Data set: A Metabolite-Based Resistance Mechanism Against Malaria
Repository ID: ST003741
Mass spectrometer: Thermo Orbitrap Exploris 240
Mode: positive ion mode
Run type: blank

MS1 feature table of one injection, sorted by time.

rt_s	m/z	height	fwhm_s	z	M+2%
942	799.2101	1.9e4	14	-	-
942	326.3774	1.4e4	9	-	-
942	182.0219	1.2e4	25	-	-
942	223.9285	1.1e4	10	-	-
942	199.0008	1.1e4	7	-	-
943	757.4512	3.1e4	9	-	-
943	616.1754	1.5e4	26	-	-
943	214.1798	1.2e4	7	-	-
944	890.7644	6.7e4	5	-	-
944	187.9872	1.2e4	8	-	-
944	144.0653	1.1e4	9	-	-
945	844.3842	2.8e4	16	-	-
945	292.8870	2.6e4	120	-	-
945	102.0911	1.6e4	36	-	-
945	141.1384	1.4e4	13	-	-
945	194.9747	1.2e4	13	-	-
945	267.1717	1.1e4	5	-	-
945	352.2323	1.1e4	6	-	-
946	142.9909	3.8e4	554	-	-
946	894.1706	3.5e4	10	-	-
946	757.3506	2.4e4	18	-	-
946	799.6824	2.1e4	13	-	-
946	892.3533	1.8e4	9	-	-
946	838.8853	1.7e4	9	-	-
947	894.1118	2.6e4	9	-	-
947	420.3313	1.4e4	10	-	-
947	171.0060	1.1e4	8	-	-
947	796.8955	4.8e4	6	-	-
947	613.1583	2.5e4	7	-	-
947	127.0863	2.0e4	697	-	-
948	203.9935	3.8e4	165	-	-
948	797.3691	3.1e4	26	-	-
948	305.9121	1.7e4	12	-	-
948	226.1797	1.6e4	23	-	-
948	85.0758	1.4e4	42	-	-
949	890.5282	4.1e4	15	-	-
949	442.3368	1.3e4	6	-	-
949	155.1064	1.1e4	6	-	-
950	843.3881	1.9e4	9	2	-
950	106.0860	1.3e4	9	-	-
951	306.3062	1.1e4	7	-	-
952	757.3008	4.4e4	10	-	-
952	800.1549	3.4e4	6	-	-
952	893.1149	1.8e4	9	-	-
952	759.2217	1.6e4	11	-	-
952	242.2839	1.4e4	15	-	-
952	132.0653	1.3e4	9	-	-
952	183.0198	1.2e4	8	-	-
953	185.9885	6.6e4	409	-	-
953	796.8415	4.9e4	7	-	-
953	757.1503	4.4e4	23	-	-
953	757.4011	3.9e4	6	-	-
953	779.4255	3.0e4	8	-	-
953	800.0493	2.3e4	9	-	-
953	332.9156	1.9e4	115	-	-
953	98.0962	1.5e4	23	-	-
954	779.7906	3.0e4	34	-	-
954	763.1482	1.2e4	6	-	-
955	797.2119	6.6e4	6	-	-
955	841.5557	5.7e4	16	-	-
955	890.4118	2.9e4	6	-	-
955	759.6003	2.3e4	10	-	-
955	139.0496	1.8e4	4	-	-
955	233.1856	1.7e4	209	-	-
955	350.8455	1.5e4	158	-	-
955	254.1594	1.5e4	22	-	-
955	158.1173	1.3e4	18	-	-
955	72.0442	1.1e4	8	-	-
956	800.2599	3.2e4	11	-	-
956	388.3164	1.5e4	23	-	-
957	799.1036	2.5e4	21	-	-
957	307.8920	1.7e4	39	-	-
957	250.1773	1.3e4	26	-	-
958	757.3509	3.4e4	16	-	-
958	759.3015	3.0e4	7	-	-
958	779.8816	2.6e4	10	-	-
958	799.1576	2.5e4	12	-	-
959	797.3160	5.5e4	16	-	-
959	843.6668	4.2e4	13	-	-
959	894.2899	2.4e4	7	-	-
959	857.8702	2.2e4	19	-	-
959	844.6070	2.1e4	7	-	-
959	800.3659	2.0e4	14	-	-
959	79.0210	1.2e4	7	-	-
959	244.1539	1.2e4	8	-	-
960	797.1583	6.7e4	7	-	-
960	799.4208	2.9e4	12	-	-
960	891.1777	2.7e4	9	-	-
960	847.2686	1.7e4	7	-	-
960	182.0220	1.4e4	11	-	-
960	842.2200	1.3e4	9	-	-
960	799.8387	1.8e4	19	-	-
960	139.0498	1.7e4	14	-	-
960	387.8350	1.5e4	20	-	-
960	155.1063	1.4e4	9	-	-
960	206.0663	1.3e4	14	-	-
960	848.3845	1.1e4	6	-	-
961	890.9998	5.0e4	7	-	-
961	844.6621	2.8e4	6	-	-
961	846.1631	2.3e4	7	-	-
